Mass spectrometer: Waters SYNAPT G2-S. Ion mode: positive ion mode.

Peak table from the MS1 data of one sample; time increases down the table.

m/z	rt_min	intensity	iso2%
217.103	14.05	4.9e2	-
101.009	14.05	3.6e2	-
177.128	14.06	4.2e2	-
217.106	14.07	3.6e2	-
357.209	14.08	7.5e2	-
194.118	14.08	3.9e2	-
214.917	14.08	3.8e2	-
379.190	14.08	3.8e2	-
250.190	14.09	4.3e2	-
110.009	14.14	5.2e2	-
149.023	14.15	5.9e2	-
279.091	14.15	3.8e2	-
418.261	14.16	4.1e2	-
198.941	14.18	3.6e2	-
379.196	14.18	3.5e2	-
357.209	14.19	8.2e2	-
214.919	14.20	3.5e2	-
161.096	14.21	3.6e2	-
401.236	14.23	9.7e2	-
110.009	14.26	4.6e2	-
101.009	14.26	3.8e2	-
357.211	14.29	8.2e2	-
104.071	14.30	4.0e2	-
149.024	14.31	7.4e2	-
379.190	14.31	4.1e2	-
327.200	14.31	3.7e2	-
194.118	14.34	4.5e2	-
235.169	14.34	4.0e2	-
217.106	14.36	3.6e2	-
104.072	14.37	4.6e2	-
123.081	14.40	3.7e2	-
235.168	14.41	5.2e2	-
402.236	14.41	3.7e2	-
169.134	14.41	3.5e2	-
181.116	14.43	4.0e2	-
161.096	14.45	3.9e2	-
177.127	14.45	3.7e2	-
379.192	14.46	4.0e2	-
194.117	14.46	4.1e2	-
101.009	14.46	3.6e2	-
149.023	14.47	9.7e2	-
84.960	14.47	1.1e3	-
217.107	14.48	4.0e2	-
239.125	14.49	3.5e2	-
161.096	14.49	4.1e2	-
418.261	14.50	6.0e2	-
194.118	14.50	4.8e2	-
177.127	14.50	4.6e2	-
198.940	14.52	3.9e2	-
357.207	14.52	4.2e2	-
401.243	14.52	3.6e2	-
171.150	14.53	5.3e2	-
239.126	14.57	3.6e2	-
149.025	14.59	6.1e2	-
110.009	14.60	5.1e2	-
171.149	14.62	5.6e2	-
423.217	14.62	4.0e2	-
357.210	14.63	7.6e2	-
215.126	14.65	3.6e2	-
423.222	14.66	4.1e2	-
327.200	14.66	4.0e2	-
217.105	14.66	4.0e2	-
198.940	14.68	4.3e2	-
181.116	14.68	4.0e2	-
163.039	14.70	8.4e2	-
104.071	14.70	5.0e2	-
418.263	14.70	5.3e2	-
161.097	14.70	4.0e2	-
423.214	14.72	3.8e2	-
110.009	14.72	4.1e2	-
68.983	14.73	3.5e2	-
423.221	14.74	3.9e2	-
163.037	14.75	4.5e2	-
379.193	14.79	4.3e2	-
123.081	14.79	3.9e2	-
423.219	14.79	5.0e2	-
97.969	14.79	3.6e2	-
217.105	14.80	4.9e2	-
198.940	14.84	4.2e2	-
279.093	14.84	3.7e2	-
423.219	14.84	3.6e2	-
327.199	14.84	3.5e2	-
235.169	14.85	4.9e2	-
173.080	14.86	3.8e2	-
149.024	14.87	5.3e2	-
104.071	14.89	5.2e2	-
214.916	14.89	4.0e2	-
149.022	14.91	5.1e2	-
104.072	14.93	3.5e2	-
110.009	14.94	4.3e2	-
194.118	14.94	3.9e2	-
161.096	14.95	3.7e2	-
101.009	14.97	4.5e2	-
327.200	14.97	5.2e2	-
181.117	15.00	4.1e2	-
161.096	15.01	3.5e2	-
123.056	15.02	3.8e2	-
163.039	15.03	8.4e2	-
371.224	15.03	4.7e2	-
330.227	15.04	1.1e3	-
214.917	15.04	4.1e2	-
171.149	15.05	5.5e2	-
402.242	15.06	3.7e2	-
123.082	15.06	3.9e2	-
357.214	15.08	4.4e2	-
279.093	15.09	3.9e2	-
171.151	15.10	5.1e2	-
418.263	15.12	4.8e2	-
161.097	15.12	3.5e2	-
104.071	15.13	6.2e2	-
181.170	15.14	3.6e2	-
279.092	15.14	3.5e2	-
423.219	15.16	4.6e2	-
418.266	15.18	3.9e2	-
171.150	15.19	6.4e2	-
123.081	15.19	4.2e2	-
177.127	15.23	3.5e2	-
110.009	15.23	3.9e2	-
194.116	15.23	3.6e2	-
149.023	15.27	7.4e2	-
194.116	15.28	3.5e2	-
101.009	15.28	3.8e2	-
235.169	15.31	5.0e2	-
279.092	15.31	3.6e2	-
327.202	15.32	4.0e2	-
68.983	15.33	4.0e2	-
418.265	15.33	4.4e2	-
388.251	15.34	3.6e2	-
194.118	15.36	5.2e2	-
423.218	15.36	4.0e2	-
104.072	15.37	5.1e2	-
402.240	15.37	3.8e2	-
123.081	15.37	3.6e2	-
371.223	15.38	4.3e2	-
198.940	15.38	4.2e2	-
97.969	15.38	3.7e2	-
401.242	15.39	7.8e2	-
181.116	15.40	5.0e2	-
402.242	15.41	4.5e2	-
68.983	15.42	4.1e2	-
149.025	15.42	4.2e2	-
418.266	15.43	5.8e2	-
161.096	15.46	3.5e2	-
423.218	15.47	4.8e2	-
198.941	15.47	4.1e2	-
235.169	15.49	6.2e2	-
133.087	15.49	3.8e2	-
217.105	15.49	4.1e2	-
371.227	15.50	7.6e2	-
418.263	15.51	4.8e2	-
199.125	15.51	3.6e2	-
181.116	15.53	4.6e2	-
104.071	15.55	6.8e2	-
402.239	15.56	3.6e2	-
357.209	15.57	4.0e2	-
123.081	15.58	4.2e2	-
149.025	15.58	5.7e2	-
423.217	15.59	3.9e2	-
169.134	15.60	5.4e2	-
418.267	15.61	5.2e2	-
181.170	15.61	4.9e2	-
279.093	15.62	4.3e2	-
110.010	15.62	4.7e2	-
173.079	15.63	3.7e2	-
171.149	15.69	5.9e2	-
133.086	15.69	3.9e2	-
416.229	15.70	3.6e2	-
279.094	15.71	3.8e2	-
416.223	15.72	6.6e2	-
104.072	15.72	4.9e2	-
371.226	15.72	4.7e2	-
171.150	15.72	4.5e2	-
101.009	15.72	3.9e2	-
462.288	15.73	4.4e2	-
217.105	15.74	4.4e2	-
123.081	15.75	5.6e2	-
235.169	15.75	5.9e2	-
401.242	15.76	6.3e2	-
416.231	15.77	5.9e2	-
194.118	15.78	5.0e2	-
149.024	15.78	7.9e2	-
101.009	15.80	5.4e2	-
84.960	15.81	8.2e2	-
149.025	15.81	4.2e2	-
237.171	15.83	4.3e2	-
279.095	15.83	3.5e2	-
104.071	15.84	6.2e2	-
84.960	15.86	1.2e3	-
401.231	15.86	4.9e2	-
169.133	15.87	6.5e2	-
171.150	15.92	5.4e2	-
181.169	15.93	3.5e2	-
401.238	15.94	5.9e2	-
198.940	15.95	3.7e2	-
445.259	15.96	9.7e2	-
463.295	15.99	3.9e2	-
235.167	16.01	5.6e2	-
371.224	16.01	4.7e2	-
371.228	16.02	4.9e2	-
110.009	16.02	4.5e2	-
194.117	16.02	4.1e2	-
101.009	16.02	3.9e2	-
388.251	16.03	3.9e2	-
237.166	16.03	3.5e2	-
169.131	16.04	5.7e2	-
235.169	16.06	4.9e2	-
467.244	16.07	7.8e2	-
446.265	16.08	4.9e2	-
235.170	16.09	4.3e2	-
217.103	16.12	4.1e2	-
279.091	16.12	3.8e2	-
357.208	16.13	3.7e2	-
194.117	16.14	4.6e2	-
169.135	16.15	5.1e2	-
446.266	16.17	5.2e2	-
446.265	16.21	4.3e2	-
209.190	16.21	3.5e2	-
194.115	16.22	3.5e2	-
171.149	16.23	4.8e2	-
198.940	16.23	4.1e2	-
239.126	16.24	3.8e2	-
467.243	16.25	5.0e2	-
68.983	16.25	4.0e2	-
388.253	16.25	4.1e2	-
235.171	16.25	3.6e2	-
235.168	16.26	4.0e2	-
371.225	16.28	5.3e2	-
446.269	16.29	3.6e2	-
371.227	16.29	4.9e2	-
181.170	16.29	4.4e2	-
123.081	16.29	3.5e2	-
401.235	16.30	4.1e2	-
235.168	16.35	6.9e2	-
110.009	16.35	3.6e2	-
235.168	16.36	4.9e2	-
101.009	16.37	4.2e2	-
217.105	16.37	3.5e2	-
214.917	16.37	3.9e2	-
104.071	16.38	7.1e2	-
171.150	16.38	6.0e2	-
371.227	16.38	4.6e2	-
279.093	16.39	4.3e2	-
169.134	16.40	7.4e2	-
237.169	16.40	3.9e2	-
401.237	16.41	5.0e2	-
198.939	16.41	4.2e2	-
194.117	16.43	4.4e2	-
235.171	16.44	3.9e2	-
104.071	16.48	5.3e2	-
101.009	16.49	3.9e2	-
371.227	16.49	3.5e2	-
217.104	16.50	3.5e2	-
401.238	16.50	4.5e2	-
163.039	16.50	7.9e2	-
467.246	16.50	3.8e2	-
163.039	16.53	8.1e2	-
161.096	16.59	3.9e2	-
467.247	16.59	4.6e2	-
110.009	16.60	3.7e2	-
171.151	16.61	4.7e2	-
123.081	16.61	3.7e2	-
173.080	16.62	4.1e2	-
235.168	16.63	4.8e2	-
446.265	16.63	4.7e2	-
171.149	16.65	5.2e2	-
217.105	16.66	3.9e2	-
467.242	16.67	6.5e2	-
463.293	16.67	4.6e2	-
181.170	16.68	5.0e2	-
169.133	16.69	7.0e2	-
235.169	16.69	6.2e2	-
237.169	16.70	4.2e2	-
181.171	16.70	3.8e2	-
101.009	16.70	5.0e2	-
123.082	16.71	3.9e2	-
356.191	16.71	3.7e2	-
279.095	16.72	3.5e2	-
163.039	16.73	8.1e2	-
149.024	16.73	8.0e2	-
467.246	16.74	4.8e2	-
110.010	16.76	3.7e2	-
279.091	16.79	4.2e2	-
171.149	16.81	5.7e2	-
101.009	16.83	4.0e2	-
235.171	16.83	4.3e2	-
401.233	16.84	3.8e2	-
84.960	16.84	9.1e2	-
149.025	16.84	4.6e2	-
209.190	16.86	4.5e2	-
163.039	16.86	9.9e2	-
198.940	16.87	4.7e2	-
235.168	16.87	5.3e2	-
237.167	16.87	5.2e2	-
237.170	16.87	4.1e2	-
123.081	16.88	3.9e2	-
462.295	16.90	4.0e2	-
462.290	16.91	5.4e2	-
101.009	16.91	3.8e2	-
209.155	16.93	3.5e2	-
194.118	16.93	3.9e2	-
401.234	16.94	4.4e2	-
432.278	16.94	7.2e2	-
235.169	16.95	5.0e2	-
149.025	16.97	6.0e2	-
177.128	16.97	3.7e2	-
237.169	16.98	4.2e2	-
445.265	16.98	6.2e2	-
68.983	16.99	3.6e2	-
84.960	16.99	1.1e3	-
101.009	17.03	4.4e2	-
432.275	17.03	6.1e2	-
161.096	17.03	3.7e2	-
432.279	17.06	9.1e2	-
415.251	17.06	7.1e2	-
173.079	17.06	4.0e2	-
104.071	17.06	7.9e2	-
462.289	17.07	6.5e2	-
169.086	17.08	4.1e2	-
235.169	17.10	5.4e2	-
194.118	17.10	3.5e2	-
445.262	17.11	1.0e3	-
415.256	17.12	5.9e2	-
198.940	17.12	4.1e2	-
415.252	17.15	7.1e2	-
506.312	17.17	5.8e2	-
214.917	17.17	3.9e2	-
123.081	17.17	6.0e2	-
217.105	17.18	3.9e2	-
467.244	17.18	3.5e2	-
445.267	17.18	5.0e2	-
181.170	17.20	3.9e2	-
489.284	17.25	6.8e2	-
101.009	17.26	6.4e2	-
507.324	17.27	3.7e2	-
432.279	17.29	7.6e2	-
110.009	17.30	3.8e2	-
123.055	17.30	3.5e2	-
171.149	17.31	5.6e2	-
237.169	17.31	6.2e2	-
341.155	17.33	4.0e2	-
171.149	17.33	4.8e2	-
149.024	17.33	7.3e2	-
251.127	17.34	3.8e2	-
214.917	17.34	3.5e2	-
104.071	17.34	7.2e2	-
237.172	17.37	3.5e2	-
507.320	17.38	7.4e2	-
235.168	17.38	4.4e2	-
490.296	17.39	4.9e2	-
217.107	17.39	3.6e2	-
507.314	17.40	6.0e2	-
511.269	17.41	4.5e2	-
194.117	17.41	3.7e2	-
432.280	17.42	7.2e2	-
133.086	17.42	3.6e2	-
123.081	17.42	4.9e2	-
169.134	17.43	1.1e3	-
163.039	17.43	9.4e2	-
235.171	17.44	6.9e2	-
279.093	17.48	3.6e2	-
432.283	17.48	4.8e2	-
134.119	17.48	4.1e2	-
415.252	17.49	5.3e2	-
511.273	17.49	5.5e2	-
149.024	17.51	6.0e2	-
181.171	17.52	4.7e2	-
235.169	17.52	4.9e2	-
279.093	17.53	3.9e2	-
235.168	17.54	4.0e2	-
511.268	17.55	5.2e2	-
171.150	17.55	5.2e2	-
237.167	17.55	4.8e2	-
161.096	17.57	5.2e2	-
181.169	17.57	3.8e2	-
198.940	17.57	4.3e2	-
217.106	17.58	4.3e2	-
171.121	17.58	3.8e2	-
214.917	17.58	3.5e2	-
235.168	17.61	4.3e2	-
194.116	17.62	4.1e2	-
237.169	17.62	5.0e2	-
149.024	17.63	7.2e2	-
209.191	17.63	3.9e2	-
237.172	17.64	4.5e2	-
194.117	17.65	5.3e2	-
279.093	17.66	3.7e2	-
181.170	17.70	6.1e2	-
490.291	17.70	3.9e2	-
68.983	17.71	3.9e2	-
171.117	17.72	5.9e2	-
489.294	17.73	5.0e2	-
279.095	17.73	3.7e2	-
123.081	17.75	5.1e2	-
217.103	17.76	3.6e2	-
490.284	17.77	3.6e2	-
110.009	17.77	3.7e2	-
239.127	17.77	3.5e2	-
194.119	17.78	3.9e2	-
194.117	17.78	3.9e2	-
181.170	17.81	5.1e2	-
